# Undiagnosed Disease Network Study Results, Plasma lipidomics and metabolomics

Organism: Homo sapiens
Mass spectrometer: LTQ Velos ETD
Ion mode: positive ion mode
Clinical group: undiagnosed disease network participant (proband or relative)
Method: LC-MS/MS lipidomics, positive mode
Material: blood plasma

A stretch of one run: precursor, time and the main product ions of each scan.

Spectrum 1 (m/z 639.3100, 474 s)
393.086|5%
394.089|9%
395.090|7%
526.182|14%
527.185|29%
582.244|22%
583.247|100%
639.310|16%

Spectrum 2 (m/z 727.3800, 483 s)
369.181|9%
613.266|33%
614.275|5%
669.329|100%
670.334|17%
727.383|38%

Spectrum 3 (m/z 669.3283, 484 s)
181.026|22%
245.094|8%
283.109|13%
313.119|33%
369.182|100%
370.185|10%
501.143|4%
557.206|51%
558.208|7%
613.268|78%
614.272|13%
669.330|32%

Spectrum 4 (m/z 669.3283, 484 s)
369.201|12%
557.231|12%
612.694|4%
613.330|100%

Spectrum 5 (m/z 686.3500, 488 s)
468.323|9%
627.402|4%
669.435|100%

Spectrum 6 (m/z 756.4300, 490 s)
221.131|7%
385.913|5%
625.540|6%
634.848|7%
635.533|5%
655.564|5%
657.820|8%
669.444|100%
671.422|16%
695.763|7%
696.664|5%
697.589|12%
703.832|5%
724.621|4%
738.275|25%
739.345|52%
747.300|76%
748.242|23%

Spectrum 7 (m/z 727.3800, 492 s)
369.182|9%
557.206|5%
613.267|36%
629.419|4%
669.329|100%
727.382|28%

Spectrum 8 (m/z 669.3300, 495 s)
181.025|6%
283.109|5%
313.119|14%
369.181|60%
557.205|32%
613.267|100%
669.323|67%

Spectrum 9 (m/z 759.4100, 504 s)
164.920|6%
184.073|16%
241.062|6%
245.093|12%
283.262|7%
284.266|4%
371.198|5%
401.208|100%
701.356|41%
759.405|5%

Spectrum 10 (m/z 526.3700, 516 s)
104.107|6%
184.073|100%
185.077|37%
186.077|26%
508.364|4%

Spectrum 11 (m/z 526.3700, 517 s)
184.029|78%
185.022|33%
186.025|23%
507.463|12%
508.427|100%
509.419|7%

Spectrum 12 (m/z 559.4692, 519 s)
319.241|4%
403.366|5%
411.324|4%
417.358|8%
425.325|4%
429.427|6%
433.305|5%
447.340|7%
461.347|8%
463.383|7%
475.379|5%
505.514|7%
523.456|34%
540.462|8%
541.465|70%
542.392|7%
550.354|5%
559.463|100%

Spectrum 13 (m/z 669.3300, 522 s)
181.026|5%
283.109|6%
313.119|14%
369.182|64%
370.185|4%
557.206|35%
613.267|100%
614.272|11%
669.330|79%

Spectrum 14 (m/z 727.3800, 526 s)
381.245|25%
409.378|24%
483.296|26%
595.474|32%
597.444|23%
629.486|35%
633.384|22%
639.347|25%
642.406|44%
645.431|26%
653.400|31%
667.492|65%
669.453|100%
691.483|29%
697.409|26%
708.667|33%
709.577|90%
710.528|20%

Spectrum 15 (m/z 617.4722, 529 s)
337.243|83%
339.251|100%
599.448|10%

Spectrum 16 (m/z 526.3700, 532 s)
104.107|39%
105.110|12%
184.073|100%
185.076|37%
186.077|22%
507.362|6%
508.365|12%
526.375|25%

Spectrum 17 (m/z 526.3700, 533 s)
184.101|30%
185.065|9%
507.491|100%
508.367|30%

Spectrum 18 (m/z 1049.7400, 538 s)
104.107|59%
105.110|10%
184.073|100%
185.077|19%
186.077|6%
506.359|9%
507.363|13%
508.366|7%
524.370|47%
525.373|70%
526.375|44%

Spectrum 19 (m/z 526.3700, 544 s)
104.107|42%
105.110|15%
184.073|100%
185.077|42%
186.077|29%
508.365|12%
526.376|29%

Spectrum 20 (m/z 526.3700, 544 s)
184.048|25%
185.043|10%
186.057|5%
506.477|4%
507.461|37%
508.434|100%

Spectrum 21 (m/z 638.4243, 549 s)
165.031|13%
241.062|5%
297.124|8%
298.128|6%
353.187|50%
354.190|61%
525.220|6%
526.223|20%
581.280|15%
582.283|100%

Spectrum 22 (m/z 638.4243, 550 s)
353.167|5%
354.198|7%
526.238|4%
581.323|15%
582.312|100%

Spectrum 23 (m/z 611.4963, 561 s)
356.095|15%
417.477|24%
418.336|63%
425.200|13%
434.345|17%
435.419|42%
439.274|14%
479.251|20%
481.176|19%
523.280|29%
526.275|22%
537.321|22%
551.233|28%
553.386|34%
558.412|51%
579.498|66%
593.386|100%
594.445|38%

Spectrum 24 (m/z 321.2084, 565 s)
109.086|6%
123.117|6%
139.120|7%
149.064|8%
151.067|5%
163.076|6%
195.140|8%
219.170|5%
221.114|6%
233.257|11%
261.144|15%
263.181|13%
275.254|15%
277.070|8%
279.309|7%
285.251|15%
303.151|100%
304.124|7%

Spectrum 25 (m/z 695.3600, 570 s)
365.228|18%
451.308|12%
457.185|23%
473.234|12%
505.280|12%
535.320|18%
563.327|16%
575.545|17%
607.343|19%
619.147|17%
621.358|38%
635.379|54%
637.290|47%
651.461|18%
659.297|21%
663.382|14%
677.453|100%
678.474|17%

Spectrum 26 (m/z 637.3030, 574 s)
147.117|1%
184.073|1%
337.023|3%
355.215|4%
356.218|4%
393.085|11%
449.147|2%
469.116|2%
525.179|8%
581.241|22%
637.304|100%

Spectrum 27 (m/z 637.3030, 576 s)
355.149|7%
356.176|7%
393.024|6%
525.116|7%
581.210|100%
628.982|4%

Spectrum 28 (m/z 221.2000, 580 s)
109.035|5%
111.139|7%
113.071|7%
121.063|6%
123.148|9%
124.071|5%
125.164|10%
147.060|5%
149.185|5%
161.091|21%
163.161|11%
165.130|13%
175.171|15%
177.158|6%
179.125|12%
185.116|5%
193.060|22%
203.157|100%

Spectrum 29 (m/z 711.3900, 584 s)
369.153|14%
651.413|6%
653.268|100%
693.306|6%

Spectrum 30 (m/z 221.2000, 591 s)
109.147|7%
111.118|4%
125.003|4%
133.149|6%
147.099|10%
150.115|5%
151.105|7%
159.024|4%
161.113|24%
165.160|7%
175.176|31%
177.142|9%
179.166|23%
193.228|9%
203.116|100%

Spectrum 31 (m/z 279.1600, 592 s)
95.035|11%
109.044|10%
123.086|7%
137.124|9%
149.036|27%
151.181|9%
173.112|9%
179.060|6%
191.174|9%
195.134|10%
205.013|92%
209.162|13%
219.068|11%
221.214|9%
223.180|11%
233.240|9%
243.159|40%
261.209|100%

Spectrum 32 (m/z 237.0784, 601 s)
104.131|10%
105.057|6%
123.121|7%
125.150|5%
137.156|5%
149.118|7%
161.064|7%
163.192|5%
175.226|6%
177.079|17%
179.192|28%
181.216|5%
191.139|13%
195.108|6%
219.269|100%

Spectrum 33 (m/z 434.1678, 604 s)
237.069|31%
385.149|100%
398.482|5%
415.413|23%
416.424|58%
417.196|45%

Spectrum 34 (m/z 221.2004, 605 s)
83.016|4%
109.088|6%
111.097|5%
113.092|6%
120.975|4%
123.042|11%
125.031|7%
133.033|13%
137.146|8%
151.191|4%
161.089|24%
163.108|14%
165.174|12%
175.160|21%
179.113|14%
189.157|6%
193.202|13%
203.173|100%

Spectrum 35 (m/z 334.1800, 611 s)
97.053|27%
99.047|17%
100.994|48%
109.064|22%
111.037|11%
112.983|25%
115.033|20%
123.003|19%
138.964|11%
141.109|12%
149.052|18%
167.165|12%
168.978|36%
171.005|28%
203.980|11%
299.120|17%
316.204|36%
317.117|100%

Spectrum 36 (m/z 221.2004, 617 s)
119.141|6%
120.868|7%
123.115|8%
125.002|7%
133.007|7%
147.148|7%
155.142|9%
159.120|10%
161.084|9%
163.111|24%
165.052|17%
175.137|32%
177.098|9%
179.145|23%
180.043|5%
193.147|14%
203.095|100%
204.142|7%

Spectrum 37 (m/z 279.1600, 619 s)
95.066|8%
109.119|9%
123.070|13%
137.137|9%
149.001|29%
151.081|9%
165.050|6%
177.127|8%
179.184|8%
181.055|7%
191.221|6%
205.090|100%
209.197|8%
219.114|19%
221.194|7%
223.158|13%
243.309|24%
261.224|90%

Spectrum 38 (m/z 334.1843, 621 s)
97.013|18%
99.024|12%
101.015|17%
109.083|13%
111.030|9%
113.062|13%
115.052|16%
122.980|10%
141.014|7%
148.987|14%
167.052|11%
169.101|10%
171.033|18%
204.114|9%
252.215|8%
299.118|26%
316.212|33%
317.264|100%

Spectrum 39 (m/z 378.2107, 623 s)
97.040|17%
99.008|17%
111.099|8%
113.061|21%
113.998|11%
114.978|18%
122.994|14%
138.936|8%
141.133|10%
157.139|22%
165.036|13%
195.035|12%
248.172|9%
318.303|11%
333.195|11%
343.405|9%
360.232|100%
361.258|42%

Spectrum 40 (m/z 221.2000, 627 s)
107.073|6%
113.080|8%
123.122|7%
124.979|8%
143.018|6%
149.086|6%
151.148|10%
159.073|5%
161.073|33%
163.158|23%
164.035|5%
165.072|8%
175.208|13%
177.115|10%
179.166|19%
193.128|12%
203.092|100%
204.026|8%

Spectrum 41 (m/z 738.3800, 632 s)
439.404|5%
465.305|5%
547.560|5%
548.247|100%
549.288|8%
653.498|13%
678.342|7%
679.631|7%
680.588|5%
694.873|4%
703.547|6%
719.577|5%
720.474|16%
721.415|10%

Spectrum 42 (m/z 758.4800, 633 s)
184.056|33%
281.041|17%
374.229|23%
429.107|18%
503.234|14%
505.279|100%
673.386|43%
674.451|14%
677.366|12%
695.555|12%
697.796|15%
698.558|14%
699.435|17%
700.517|20%
723.560|13%
739.807|11%
740.631|26%
741.679|47%

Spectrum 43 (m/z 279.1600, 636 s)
123.019|11%
137.091|13%
148.964|26%
151.178|11%
163.187|9%
165.090|9%
167.018|13%
179.124|8%
191.231|9%
195.178|8%
205.023|100%
209.156|11%
219.118|12%
221.154|9%
223.158|10%
233.290|7%
243.266|22%
261.186|88%

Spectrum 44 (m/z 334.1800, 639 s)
97.082|17%
99.070|16%
101.020|24%
108.972|9%
111.058|13%
113.036|20%
114.981|20%
123.022|15%
131.027|10%
141.007|10%
149.042|20%
155.096|9%
167.032|20%
169.132|16%
171.018|25%
299.197|26%
316.255|25%
317.183|100%

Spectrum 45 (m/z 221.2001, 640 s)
109.071|9%
111.027|4%
113.076|4%
123.081|6%
125.029|14%
133.173|6%
136.113|9%
147.066|7%
149.097|10%
157.154|6%
161.104|17%
163.173|10%
164.030|4%
165.140|10%
175.133|16%
179.174|20%
193.127|21%
203.132|100%

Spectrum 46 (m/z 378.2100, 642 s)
99.096|19%
101.067|12%
115.109|13%
123.010|15%
140.963|16%
157.207|20%
195.058|14%
213.150|15%
248.194|15%
297.125|12%
315.185|12%
318.346|10%
319.319|15%
320.399|12%
336.282|10%
343.302|27%
360.332|96%
361.282|100%

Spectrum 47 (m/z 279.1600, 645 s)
81.063|8%
109.038|8%
123.077|16%
137.069|13%
149.021|24%
151.101|9%
167.044|9%
181.082|9%
191.163|10%
195.108|13%
205.006|100%
209.142|14%
219.120|14%
221.193|7%
223.153|11%
233.133|9%
243.195|32%
261.164|86%

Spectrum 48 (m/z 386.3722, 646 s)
181.197|6%
183.042|8%
213.173|6%
225.077|7%
254.113|9%
255.052|18%
287.146|6%
297.136|6%
301.214|7%
312.260|6%
325.218|7%
326.256|18%
327.157|9%
331.194|10%
341.408|10%
351.222|18%
368.199|43%
369.241|100%

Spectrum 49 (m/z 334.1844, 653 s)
97.025|38%
99.025|17%
100.998|28%
109.149|20%
111.004|15%
113.051|24%
115.013|27%
122.993|13%
131.004|11%
149.160|20%
157.075|13%
167.165|21%
169.053|23%
171.060|37%
257.086|12%
299.164|25%
316.243|37%
317.199|100%

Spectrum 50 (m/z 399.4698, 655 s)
198.962|19%
255.136|4%
267.097|9%
296.214|9%
299.173|100%
311.246|10%
325.228|5%
339.109|7%
341.141|4%
353.313|14%
358.411|79%
376.361|8%
381.217|42%
382.258|8%

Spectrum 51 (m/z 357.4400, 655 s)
356.432|12%
357.145|2%
357.308|1%
357.349|1%
357.368|1%
357.438|100%

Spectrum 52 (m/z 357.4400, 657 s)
113.047|9%
122.966|11%
136.984|8%
171.088|7%
209.169|18%
211.062|8%
223.168|7%
253.238|7%
265.265|13%
269.199|20%
283.126|21%
295.130|7%
297.196|31%
299.179|12%
311.253|18%
321.215|18%
339.263|100%
340.241|16%

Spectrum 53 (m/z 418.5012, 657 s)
357.438|7%
358.444|100%
376.455|37%
377.458|8%

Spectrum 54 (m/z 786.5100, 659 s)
183.999|23%
311.380|10%
399.147|12%
567.247|11%
568.380|21%
666.672|18%
701.090|100%
701.997|62%
704.123|31%
705.031|69%
717.963|11%
726.516|36%
727.590|15%
751.586|14%
752.575|11%
754.695|10%
768.619|95%
769.768|60%

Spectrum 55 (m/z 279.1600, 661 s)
109.141|9%
123.047|14%
137.036|19%
149.084|27%
151.047|16%
165.043|10%
166.975|30%
177.202|7%
181.071|12%
191.082|11%
195.127|15%
205.076|87%
209.110|16%
219.144|17%
223.215|15%
233.163|8%
243.201|44%
261.177|100%

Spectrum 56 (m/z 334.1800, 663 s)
97.062|30%
99.070|17%
101.107|36%
109.041|28%
111.040|13%
113.061|30%
115.033|34%
123.047|15%
130.972|18%
149.021|24%
155.058|19%
157.104|17%
166.993|20%
169.078|51%
171.009|39%
299.252|23%
316.285|62%
317.136|100%

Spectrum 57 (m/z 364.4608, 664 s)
122.966|12%
156.965|13%
169.165|9%
203.037|9%
206.883|8%
251.119|18%
265.273|9%
277.258|11%
301.101|13%
303.258|14%
304.146|11%
305.144|30%
307.334|13%
319.276|14%
323.210|56%
329.226|21%
346.224|56%
347.165|100%

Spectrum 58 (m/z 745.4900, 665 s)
183.998|7%
219.124|100%
441.400|7%
461.214|9%
615.325|16%
629.370|8%
660.292|13%
664.689|11%
669.377|8%
683.547|10%
685.441|26%
686.427|10%
687.538|22%
689.479|10%
713.456|8%
726.952|11%
727.668|53%
728.579|41%

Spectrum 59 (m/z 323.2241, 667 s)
123.008|13%
136.996|7%
168.092|15%
169.018|8%
179.118|7%
182.216|6%
208.956|13%
223.241|14%
235.181|13%
237.296|7%
263.101|25%
265.100|18%
277.257|15%
279.071|7%
287.230|13%
291.333|11%
304.316|7%
305.165|100%

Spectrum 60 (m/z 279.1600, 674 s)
81.077|8%
95.070|11%
109.105|10%
123.120|10%
137.069|16%
149.097|42%
151.105|12%
167.000|72%
179.210|8%
191.121|9%
195.145|10%
205.043|100%
209.077|11%
221.240|10%
223.165|15%
233.139|14%
243.197|34%
261.230|89%

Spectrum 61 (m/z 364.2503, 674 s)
97.064|58%
99.044|93%
109.101|62%
123.080|75%
184.809|42%
185.042|70%
203.053|97%
204.054|39%
332.819|43%
341.202|47%
346.160|43%
346.202|100%
346.237|63%

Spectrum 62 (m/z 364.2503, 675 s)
97.054|12%
99.125|8%
113.052|14%
115.055|8%
123.163|11%
157.058|8%
169.142|13%
247.161|9%
277.286|8%
298.229|7%
301.226|9%
304.217|10%
305.205|17%
307.231|9%
323.353|100%
329.260|16%
346.338|69%
347.316|65%

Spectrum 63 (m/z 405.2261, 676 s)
177.165|9%
219.208|8%
263.234|13%
265.147|9%
291.164|9%
293.214|16%
299.083|8%
307.261|14%
321.297|9%
331.184|8%
345.235|27%
347.275|11%
359.253|11%
361.100|13%
363.182|13%
369.299|22%
387.247|100%
388.247|29%

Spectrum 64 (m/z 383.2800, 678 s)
295.142|5%
323.279|100%
324.278|20%
325.245|5%
341.242|5%
365.327|21%

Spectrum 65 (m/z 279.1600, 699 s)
95.048|7%
123.041|10%
137.037|14%
148.931|42%
151.145|14%
166.950|70%
173.036|8%
179.093|11%
195.107|13%
204.977|100%
209.124|11%
219.128|15%
221.157|7%
223.146|12%
233.137|10%
237.137|7%
243.194|26%
261.119|89%

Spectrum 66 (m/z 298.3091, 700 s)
122.070|4%
178.104|5%
197.253|6%
210.190|11%
215.186|4%
225.271|4%
234.293|5%
238.194|32%
252.274|13%
253.249|5%
257.234|5%
262.259|11%
263.160|7%
266.335|6%
280.264|100%
281.230|27%

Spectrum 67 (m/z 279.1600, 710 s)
95.087|9%
109.101|11%
123.039|14%
137.048|10%
148.958|33%
151.107|12%
165.133|13%
167.098|38%
179.212|7%
181.147|10%
191.235|9%
195.176|10%
205.065|100%
209.151|12%
219.114|15%
223.282|13%
243.296|30%
261.189|87%

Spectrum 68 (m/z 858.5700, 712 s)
583.401|19%
598.493|28%
721.397|19%
726.488|25%
742.587|21%
760.281|19%
773.478|55%
795.100|19%
798.414|37%
799.345|21%
800.481|27%
802.550|45%
814.518|34%
816.116|26%
828.385|19%
836.159|23%
840.416|100%
841.472|34%

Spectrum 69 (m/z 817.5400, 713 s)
219.079|9%
576.200|76%
632.241|100%
688.320|20%

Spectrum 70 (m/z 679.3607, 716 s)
341.217|9%
357.290|9%
462.338|9%
479.215|11%
491.298|14%
536.454|9%
549.437|10%
573.472|15%
575.574|8%
576.408|16%
593.718|9%
594.516|9%
619.394|41%
621.572|21%
633.704|12%
661.480|100%
662.484|42%
663.551|9%

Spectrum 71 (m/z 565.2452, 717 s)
215.066|5%
271.139|11%
279.051|6%
335.120|19%
453.085|7%
509.148|100%

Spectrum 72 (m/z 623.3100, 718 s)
147.117|2%
148.120|1%
189.163|1%
190.167|1%
244.997|2%
246.000|1%
295.108|1%
296.111|1%
321.026|1%
377.091|1%
378.094|2%
379.096|1%
433.153|6%
434.156|16%
435.159|11%
567.253|1%
623.315|100%

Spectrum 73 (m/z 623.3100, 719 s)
242.258|3%
271.190|3%
272.169|4%
273.243|4%
335.153|3%
336.162|5%
337.175|3%
377.072|2%
378.089|2%
433.180|12%
434.175|23%
435.185|11%
454.139|2%
510.217|10%
511.208|15%
566.304|14%
567.266|40%
623.308|100%

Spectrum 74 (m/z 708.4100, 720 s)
506.406|11%
577.565|11%
578.514|9%
588.942|11%
604.468|8%
619.536|8%
620.522|19%
621.443|100%
623.409|35%
625.944|8%
647.576|8%
648.427|18%
650.591|8%
660.372|10%
676.539|12%
689.603|10%
690.581|46%
691.573|35%
